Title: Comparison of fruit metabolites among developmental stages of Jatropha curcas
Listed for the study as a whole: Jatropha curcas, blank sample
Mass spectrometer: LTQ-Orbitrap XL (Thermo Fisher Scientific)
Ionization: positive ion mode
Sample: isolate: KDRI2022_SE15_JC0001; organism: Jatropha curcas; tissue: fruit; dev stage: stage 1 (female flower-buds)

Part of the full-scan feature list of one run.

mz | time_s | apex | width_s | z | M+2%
339.092 | 366 | 1.4e5 | 14 | - | -
850.340 | 366 | 1.2e5 | 7 | - | -
262.103 | 366 | 1.0e5 | 13 | - | -
883.233 | 366 | 9.6e4 | 19 | 1 | -
506.208 | 366 | 9.5e4 | 8 | - | -
238.092 | 366 | 9.1e4 | 11 | - | -
309.082 | 366 | 8.4e4 | 11 | - | -
261.037 | 368 | 6.3e5 | 11 | - | -
223.081 | 368 | 5.0e5 | 10 | - | -
223.118 | 368 | 4.7e5 | 16 | 1 | -
833.314 | 368 | 2.1e5 | 7 | - | -
160.060 | 368 | 2.0e5 | 11 | - | -
244.095 | 368 | 2.0e5 | 10 | - | -
797.233 | 368 | 1.9e5 | 8 | 1 | -
241.128 | 368 | 1.8e5 | 14 | - | -
441.100 | 368 | 1.3e5 | 17 | - | -
205.071 | 368 | 1.1e5 | 10 | - | -
759.277 | 368 | 1.0e5 | 8 | - | -
155.034 | 368 | 9.5e4 | 13 | - | -
579.214 | 368 | 9.5e4 | 7 | - | -
862.304 | 368 | 8.9e4 | 11 | - | -
266.123 | 369 | 5.3e5 | 10 | 1 | -
221.066 | 369 | 4.6e5 | 13 | 1 | 31
219.170 | 369 | 4.4e5 | 10 | - | -
185.045 | 369 | 3.6e5 | 11 | - | -
281.123 | 369 | 2.7e5 | 10 | - | -
307.102 | 369 | 2.5e5 | 8 | - | -
239.076 | 369 | 2.4e5 | 11 | - | -
181.071 | 369 | 2.2e5 | 17 | - | -
505.176 | 369 | 2.0e5 | 10 | - | -
164.063 | 369 | 1.9e5 | 14 | - | -
617.169 | 369 | 1.4e5 | 8 | - | -
345.139 | 369 | 1.4e5 | 10 | - | -
363.069 | 369 | 1.4e5 | 8 | - | -
776.303 | 369 | 1.4e5 | 10 | - | -
147.065 | 369 | 1.3e5 | 11 | - | -
355.124 | 369 | 1.3e5 | 13 | - | -
113.023 | 369 | 1.1e5 | 13 | - | -
325.102 | 369 | 1.0e5 | 9 | - | -
194.102 | 369 | 1.0e5 | 6 | - | -
428.176 | 369 | 9.2e4 | 11 | - | -
152.584 | 369 | 9.0e4 | 8 | - | -
385.170 | 369 | 8.9e4 | 10 | - | -
596.240 | 369 | 8.7e4 | 6 | - | -
109.028 | 369 | 8.3e4 | 22 | - | -
342.139 | 371 | 5.1e5 | 8 | - | -
271.081 | 371 | 5.0e5 | 8 | 1 | -
203.053 | 371 | 4.7e5 | 11 | - | -
522.203 | 371 | 4.1e5 | 11 | 1 | -
175.108 | 371 | 3.5e5 | 8 | - | -
723.196 | 371 | 3.5e5 | 9 | 1 | -
256.103 | 371 | 3.5e5 | 14 | - | -
259.081 | 371 | 2.8e5 | 9 | - | -
702.267 | 371 | 2.8e5 | 9 | 1 | -
487.166 | 371 | 2.6e5 | 8 | 1 | -
290.076 | 371 | 2.3e5 | 11 | 2 | -
162.113 | 371 | 2.2e5 | 8 | - | -
649.219 | 371 | 2.0e5 | 6 | - | -
253.071 | 371 | 2.0e5 | 8 | - | -
372.119 | 371 | 1.8e5 | 14 | 2 | -
383.095 | 371 | 1.3e5 | 11 | - | -
667.229 | 371 | 1.3e5 | 9 | - | -
167.034 | 371 | 1.2e5 | 11 | - | -
885.249 | 371 | 1.0e5 | 9 | - | -
249.072 | 371 | 9.7e4 | 11 | - | -
187.037 | 371 | 9.0e4 | 8 | - | -
423.090 | 371 | 8.9e4 | 5 | - | -
297.093 | 371 | 8.2e4 | 8 | - | -
117.030 | 372 | 6.3e5 | 9 | - | -
385.092 | 372 | 5.9e5 | 16 | 1 | -
277.032 | 372 | 4.8e5 | 14 | - | -
282.087 | 372 | 3.7e5 | 11 | 2 | -
249.037 | 372 | 3.1e5 | 20 | 1 | -
310.113 | 372 | 2.7e5 | 11 | - | -
179.128 | 372 | 2.6e5 | 14 | 2 | -
228.108 | 372 | 2.0e5 | 17 | - | -
135.040 | 372 | 1.8e5 | 11 | - | -
248.124 | 372 | 1.2e5 | 13 | - | -
176.078 | 372 | 1.0e5 | 8 | - | -
565.156 | 372 | 8.7e4 | 11 | - | -
492.192 | 372 | 8.6e4 | 17 | - | -
178.017 | 372 | 8.1e4 | 12 | - | -
159.076 | 374 | 4.8e5 | 16 | - | -
221.113 | 374 | 2.2e5 | 9 | - | -
205.083 | 374 | 1.9e5 | 14 | - | -
264.108 | 374 | 1.4e5 | 9 | - | -
159.113 | 374 | 1.1e5 | 8 | - | -
298.062 | 374 | 9.7e4 | 14 | - | -
129.066 | 375 | 6.1e5 | 4 | - | -
117.055 | 375 | 6.1e5 | 12 | - | -
135.065 | 375 | 3.5e5 | 15 | - | -
315.128 | 375 | 3.1e5 | 11 | - | -
178.059 | 375 | 2.0e5 | 12 | - | -
679.215 | 375 | 2.0e5 | 9 | - | -
448.202 | 375 | 1.4e5 | 8 | - | -
557.133 | 375 | 1.3e5 | 9 | - | -
143.081 | 375 | 1.1e5 | 8 | - | -
357.125 | 375 | 9.2e4 | 9 | - | -
280.125 | 375 | 8.8e4 | 8 | - | -
353.084 | 377 | 8.2e5 | 9 | 1 | 7
491.183 | 377 | 7.0e5 | 8 | 1 | -
204.091 | 377 | 6.2e5 | 8 | 1 | 103
310.136 | 377 | 5.2e5 | 8 | 1 | -
204.083 | 377 | 4.2e5 | 11 | - | -
192.087 | 377 | 4.2e5 | 9 | - | -
332.155 | 377 | 4.1e5 | 11 | - | -
427.095 | 377 | 3.9e5 | 9 | 1 | -
235.092 | 377 | 3.6e5 | 11 | - | -
177.087 | 377 | 3.2e5 | 15 | - | -
123.065 | 377 | 2.5e5 | 12 | - | -
158.081 | 377 | 2.4e5 | 15 | - | -
199.044 | 377 | 2.1e5 | 8 | - | -
162.076 | 377 | 2.1e5 | 11 | - | -
177.065 | 377 | 1.8e5 | 8 | - | -
204.095 | 377 | 1.8e5 | 11 | - | -
105.055 | 377 | 1.7e5 | 9 | - | -
214.051 | 377 | 1.6e5 | 12 | - | -
242.042 | 377 | 1.6e5 | 9 | - | -
177.057 | 377 | 1.4e5 | 8 | - | -
407.166 | 377 | 1.3e5 | 6 | - | -
513.121 | 377 | 1.2e5 | 9 | - | -
651.220 | 377 | 1.2e5 | 9 | - | -
265.139 | 377 | 9.7e4 | 8 | - | -
147.084 | 378 | 3.9e5 | 9 | - | -
322.136 | 378 | 2.9e5 | 8 | - | -
1191.317 | 378 | 1.2e5 | 8 | 1 | -
489.167 | 378 | 1.2e5 | 8 | - | -
229.129 | 378 | 1.1e5 | 6 | - | -
177.066 | 378 | 1.1e5 | 9 | - | -
398.151 | 378 | 9.4e4 | 6 | - | -
263.087 | 378 | 9.0e4 | 8 | - | -
332.145 | 380 | 3.4e5 | 8 | - | -
637.204 | 380 | 3.3e5 | 8 | 1 | -
499.106 | 380 | 2.6e5 | 8 | - | -
1053.218 | 380 | 2.3e5 | 9 | 1 | -
144.066 | 380 | 1.6e5 | 39 | - | -
351.069 | 380 | 1.3e5 | 12 | - | -
295.024 | 380 | 1.0e5 | 20 | - | -
461.172 | 380 | 8.5e4 | 8 | - | -
182.048 | 381 | 7.6e5 | 8 | - | -
681.231 | 381 | 3.2e5 | 12 | 1 | -
461.150 | 381 | 3.1e5 | 9 | - | -
203.150 | 381 | 2.0e5 | 9 | - | -
1015.262 | 381 | 1.8e5 | 11 | 1 | -
280.103 | 381 | 1.8e5 | 11 | - | -
1032.289 | 381 | 1.5e5 | 11 | 1 | -
129.068 | 381 | 1.4e5 | 8 | - | -
478.176 | 381 | 1.4e5 | 9 | - | -
323.074 | 381 | 1.1e5 | 9 | - | -
1189.435 | 381 | 9.9e4 | 8 | 1 | -
245.113 | 381 | 8.7e4 | 6 | - | -
201.993 | 381 | 8.7e4 | 26 | - | -
130.063 | 381 | 8.5e4 | 9 | - | -
400.181 | 383 | 6.9e5 | 6 | 1 | -
436.148 | 383 | 5.0e5 | 6 | - | -
246.145 | 383 | 3.0e5 | 6 | - | -
277.089 | 383 | 2.7e5 | 8 | - | -
415.192 | 383 | 1.9e5 | 8 | - | -
388.145 | 383 | 1.2e5 | 10 | - | -
218.113 | 383 | 1.1e5 | 9 | - | -
302.144 | 383 | 9.7e4 | 8 | - | -
445.203 | 383 | 8.2e4 | 10 | - | -
358.171 | 385 | 4.9e5 | 8 | 1 | -
635.180 | 385 | 3.8e5 | 8 | 1 | -
547.163 | 385 | 3.7e5 | 6 | - | -
401.176 | 385 | 2.5e5 | 10 | - | -
526.234 | 385 | 2.2e5 | 6 | - | -
471.182 | 385 | 2.1e5 | 8 | - | -
307.042 | 385 | 1.8e5 | 15 | - | -
300.165 | 385 | 1.7e5 | 8 | - | -
524.164 | 385 | 1.3e5 | 10 | - | -
621.182 | 385 | 1.2e5 | 8 | - | -
249.108 | 385 | 1.2e5 | 8 | - | -
531.189 | 385 | 1.0e5 | 6 | - | -
638.250 | 385 | 9.8e4 | 11 | 1 | -
503.208 | 385 | 9.1e4 | 8 | - | -
546.203 | 385 | 8.7e4 | 11 | - | -
518.208 | 385 | 8.5e4 | 11 | - | -
509.207 | 386 | 7.8e5 | 8 | 1 | -
614.250 | 386 | 4.1e5 | 8 | 1 | -
127.050 | 386 | 2.9e5 | 7 | - | -
861.295 | 386 | 2.8e5 | 8 | 1 | -
446.187 | 386 | 2.4e5 | 11 | 1 | -
818.314 | 386 | 1.4e5 | 7 | - | -
956.367 | 386 | 1.2e5 | 8 | - | -
597.224 | 386 | 1.1e5 | 8 | - | -
864.320 | 386 | 9.5e4 | 10 | - | -
374.166 | 386 | 9.1e4 | 8 | - | -
579.213 | 386 | 8.7e4 | 8 | - | -
148.097 | 388 | 7.9e5 | 5 | - | -
326.116 | 388 | 5.2e5 | 8 | 1 | -
289.092 | 388 | 4.5e5 | 8 | 1 | -
402.160 | 388 | 4.4e5 | 8 | 1 | -
269.087 | 388 | 3.1e5 | 10 | - | -
685.240 | 388 | 2.9e5 | 10 | 1 | -
286.113 | 388 | 2.7e5 | 15 | - | -
523.187 | 388 | 2.0e5 | 8 | - | -
505.176 | 388 | 2.0e5 | 12 | 1 | -
186.076 | 388 | 1.8e5 | 48 | - | -
259.081 | 388 | 1.6e5 | 10 | - | -
516.192 | 388 | 1.5e5 | 8 | - | -
307.102 | 388 | 1.4e5 | 12 | - | -
361.134 | 388 | 1.3e5 | 8 | - | -
547.145 | 388 | 1.3e5 | 12 | - | -
487.165 | 388 | 1.2e5 | 10 | - | -
707.222 | 388 | 1.2e5 | 12 | 1 | -
783.217 | 388 | 1.1e5 | 10 | - | -
354.108 | 388 | 9.1e4 | 8 | - | -
723.196 | 390 | 7.8e5 | 12 | 1 | -
490.176 | 390 | 5.5e5 | 9 | - | -
1044.383 | 390 | 5.2e5 | 8 | 1 | 12
276.119 | 390 | 5.2e5 | 12 | 1 | -
365.105 | 390 | 3.4e5 | 14 | - | -
1065.312 | 390 | 2.2e5 | 12 | 1 | -
1386.500 | 390 | 1.4e5 | 8 | 1 | -
235.129 | 390 | 1.4e5 | 9 | - | -
200.092 | 390 | 1.1e5 | 8 | - | -
367.081 | 390 | 9.9e4 | 14 | - | -
489.193 | 390 | 9.7e4 | 18 | - | -
709.198 | 390 | 9.2e4 | 8 | - | -
362.097 | 390 | 9.2e4 | 7 | - | -
402.197 | 391 | 5.7e5 | 9 | 1 | -
800.303 | 391 | 2.8e5 | 7 | - | -
488.197 | 391 | 2.0e5 | 20 | - | -
296.134 | 391 | 1.3e5 | 10 | - | -
981.473 | 391 | 1.1e5 | 17 | 2 | -
525.166 | 391 | 8.9e4 | 10 | - | -
416.176 | 391 | 8.5e4 | 9 | - | -
561.214 | 391 | 8.1e4 | 9 | - | -
159.051 | 393 | 4.3e5 | 9 | - | -
280.085 | 393 | 4.0e5 | 10 | - | -
162.076 | 393 | 3.2e5 | 12 | - | -
832.329 | 393 | 1.8e5 | 7 | - | -
504.192 | 393 | 1.1e5 | 9 | - | -
384.150 | 393 | 1.1e5 | 20 | - | -
620.239 | 393 | 9.8e4 | 10 | - | -
286.212 | 393 | 8.6e4 | 10 | - | -
631.148 | 395 | 3.3e5 | 9 | 1 | -
708.255 | 395 | 2.4e5 | 7 | - | -
219.097 | 395 | 2.1e5 | 14 | - | -
160.099 | 395 | 8.7e4 | 9 | - | -
462.218 | 397 | 6.0e5 | 7 | - | -
610.219 | 397 | 4.5e5 | 9 | 1 | -
340.124 | 397 | 4.4e5 | 10 | 1 | -
322.149 | 397 | 4.3e5 | 9 | - | -
657.244 | 397 | 2.8e5 | 9 | 1 | -
337.160 | 397 | 1.7e5 | 9 | - | -
547.234 | 397 | 1.7e5 | 9 | - | -
770.153 | 397 | 1.5e5 | 10 | - | -
569.228 | 397 | 9.2e4 | 9 | - | -
255.145 | 397 | 8.6e4 | 7 | - | -
629.250 | 398 | 6.3e5 | 7 | 1 | -
543.132 | 398 | 5.9e5 | 10 | 1 | 8
135.065 | 398 | 5.2e5 | 10 | - | -
337.110 | 398 | 2.1e5 | 9 | - | -
128.071 | 398 | 2.0e5 | 27 | - | -
236.113 | 398 | 1.4e5 | 9 | - | -
192.087 | 398 | 1.3e5 | 9 | - | -
207.061 | 398 | 1.3e5 | 10 | - | -
260.053 | 398 | 1.2e5 | 10 | - | -
621.145 | 398 | 9.0e4 | 5 | - | -
201.087 | 398 | 8.2e4 | 9 | - | -
428.036 | 400 | 8.3e5 | 13 | 1 | -
522.203 | 400 | 8.1e5 | 10 | 1 | -
216.123 | 400 | 2.2e5 | 33 | - | -
1032.289 | 400 | 1.3e5 | 20 | 1 | -
220.081 | 400 | 1.2e5 | 19 | - | -
137.081 | 402 | 8.4e5 | 13 | 1 | -
210.097 | 402 | 8.2e5 | 10 | 1 | -
231.026 | 402 | 5.6e5 | 10 | - | -
385.134 | 402 | 5.4e5 | 10 | 1 | -
147.065 | 402 | 5.1e5 | 10 | - | -
249.108 | 402 | 4.6e5 | 8 | - | -
238.092 | 402 | 3.9e5 | 10 | - | -
601.155 | 402 | 3.9e5 | 8 | 1 | -
499.087 | 402 | 3.3e5 | 10 | 1 | -
300.087 | 402 | 3.2e5 | 8 | 2 | -
157.050 | 402 | 2.4e5 | 10 | - | -
615.135 | 402 | 2.4e5 | 12 | 1 | -
587.229 | 402 | 2.1e5 | 8 | - | -
119.070 | 402 | 2.1e5 | 14 | - | -
291.047 | 402 | 1.8e5 | 10 | - | -
253.128 | 402 | 1.8e5 | 10 | - | -
215.053 | 402 | 1.7e5 | 10 | - | -
134.045 | 402 | 1.5e5 | 15 | - | -
404.107 | 402 | 1.3e5 | 8 | - | -
165.076 | 402 | 1.2e5 | 13 | - | -
291.119 | 402 | 1.2e5 | 16 | - | -
308.134 | 402 | 1.2e5 | 10 | - | -
420.102 | 402 | 1.1e5 | 8 | - | -
246.181 | 402 | 1.0e5 | 8 | - | -
513.066 | 402 | 9.5e4 | 14 | - | -
324.071 | 402 | 9.3e4 | 10 | - | -
316.062 | 402 | 9.1e4 | 7 | - | -
176.055 | 402 | 8.2e4 | 6 | - | -
127.039 | 403 | 7.6e5 | 53 | - | -
247.042 | 403 | 6.8e5 | 16 | 1 | -
146.045 | 403 | 5.5e5 | 8 | - | -
202.107 | 403 | 4.0e5 | 8 | - | -
167.091 | 403 | 3.8e5 | 10 | - | -
149.081 | 403 | 2.8e5 | 10 | - | -
316.082 | 403 | 1.9e5 | 12 | 2 | -
589.155 | 403 | 1.6e5 | 8 | - | -
267.107 | 403 | 1.3e5 | 16 | - | -
132.077 | 403 | 1.1e5 | 6 | - | -
332.077 | 403 | 1.0e5 | 14 | - | -
338.108 | 403 | 9.7e4 | 6 | - | -
235.092 | 403 | 8.5e4 | 6 | - | -
310.150 | 405 | 1.8e5 | 10 | - | -
131.070 | 405 | 1.7e5 | 13 | - | -
306.049 | 405 | 1.4e5 | 8 | - | -
967.254 | 405 | 1.3e5 | 13 | 1 | -
397.092 | 405 | 1.1e5 | 10 | - | -
171.029 | 405 | 1.1e5 | 14 | - | -
603.135 | 405 | 9.4e4 | 8 | - | -
204.098 | 405 | 8.3e4 | 6 | - | -
138.059 | 407 | 4.3e5 | 8 | - | -
946.325 | 407 | 3.1e5 | 9 | 1 | 15
139.052 | 407 | 2.6e5 | 8 | - | -
1027.383 | 407 | 2.1e5 | 11 | 1 | -
192.123 | 407 | 1.4e5 | 8 | - | -
339.092 | 407 | 9.7e4 | 16 | - | -
411.071 | 407 | 9.4e4 | 9 | - | -
715.133 | 408 | 4.5e5 | 14 | 1 | -
571.235 | 408 | 4.1e5 | 8 | 1 | -
176.011 | 408 | 2.5e5 | 6 | - | -
725.235 | 408 | 2.0e5 | 8 | 1 | -
445.193 | 408 | 2.0e5 | 8 | - | -
645.164 | 408 | 1.6e5 | 9 | - | -
143.081 | 408 | 1.5e5 | 13 | - | -
195.088 | 408 | 1.4e5 | 66 | - | -
742.261 | 408 | 1.3e5 | 8 | - | -
348.072 | 408 | 1.3e5 | 11 | - | -
138.067 | 408 | 1.3e5 | 8 | - | -
356.060 | 408 | 1.2e5 | 11 | - | -
138.065 | 408 | 1.1e5 | 6 | - | -
138.046 | 408 | 1.1e5 | 9 | - | -
425.176 | 408 | 8.9e4 | 13 | - | -
677.177 | 410 | 5.8e5 | 16 | 1 | 7
218.102 | 410 | 5.8e5 | 8 | 1 | -
624.235 | 410 | 3.1e5 | 8 | - | -
138.060 | 410 | 3.0e5 | 9 | - | -
299.160 | 410 | 2.3e5 | 8 | - | -
659.167 | 410 | 1.7e5 | 16 | - | -
607.208 | 410 | 1.1e5 | 9 | - | -
173.044 | 410 | 1.1e5 | 14 | - | -
471.096 | 410 | 9.8e4 | 16 | - | -
126.066 | 410 | 8.7e4 | 6 | - | -
173.092 | 410 | 8.5e4 | 9 | - | -
629.114 | 410 | 8.4e4 | 13 | - | -
372.545 | 411 | 4.3e5 | 8 | - | -
244.111 | 411 | 1.7e5 | 8 | - | -
914.209 | 411 | 1.4e5 | 8 | - | -
1099.297 | 411 | 1.4e5 | 10 | 1 | -
490.177 | 411 | 1.2e5 | 10 | - | -
746.328 | 411 | 1.0e5 | 13 | - | -
437.051 | 411 | 9.9e4 | 9 | - | -
201.993 | 411 | 9.9e4 | 18 | - | -
143.034 | 411 | 9.5e4 | 20 | - | -
744.083 | 413 | 4.3e5 | 10 | 1 | -
242.562 | 413 | 1.1e5 | 8 | - | -
177.087 | 413 | 9.9e4 | 8 | - | -
851.278 | 414 | 7.2e5 | 8 | 1 | 8
213.064 | 414 | 4.9e5 | 8 | - | -
175.100 | 414 | 3.1e5 | 7 | - | -
175.098 | 414 | 1.9e5 | 8 | - | -
175.117 | 414 | 1.8e5 | 10 | - | -
647.251 | 414 | 1.6e5 | 8 | - | -
473.234 | 414 | 1.3e5 | 7 | - | -
1235.442 | 414 | 1.3e5 | 8 | - | -
517.224 | 414 | 1.2e5 | 10 | - | -
441.082 | 414 | 1.1e5 | 14 | - | -
484.117 | 414 | 1.1e5 | 7 | - | -
602.137 | 414 | 8.4e4 | 7 | - | -
129.102 | 416 | 8.3e5 | 8 | - | -
176.105 | 416 | 6.5e5 | 8 | - | -
157.097 | 416 | 3.2e5 | 8 | - | -
781.309 | 416 | 2.1e5 | 10 | 1 | -
1103.399 | 416 | 2.0e5 | 7 | - | -
232.129 | 416 | 1.3e5 | 8 | - | -
679.277 | 416 | 1.3e5 | 10 | - | -
501.229 | 416 | 1.2e5 | 7 | - | -
651.282 | 416 | 1.0e5 | 5 | - | -
325.034 | 416 | 9.0e4 | 7 | - | -
129.055 | 418 | 7.2e5 | 10 | - | -
445.113 | 418 | 3.5e5 | 8 | - | -
233.063 | 418 | 2.4e5 | 8 | - | -
131.118 | 418 | 2.1e5 | 8 | - | -
487.213 | 418 | 1.2e5 | 8 | - | -
146.045 | 419 | 6.9e5 | 7 | - | -
206.102 | 419 | 6.0e5 | 8 | - | -
385.092 | 419 | 3.0e5 | 7 | - | -
270.118 | 419 | 2.1e5 | 18 | - | -
324.165 | 419 | 1.7e5 | 8 | - | -
415.102 | 419 | 1.7e5 | 8 | - | -
158.003 | 419 | 1.4e5 | 21 | - | -
212.113 | 419 | 1.3e5 | 17 | - | -
381.061 | 419 | 1.2e5 | 7 | - | -
164.055 | 419 | 1.1e5 | 7 | - | -
429.198 | 419 | 1.0e5 | 7 | - | -
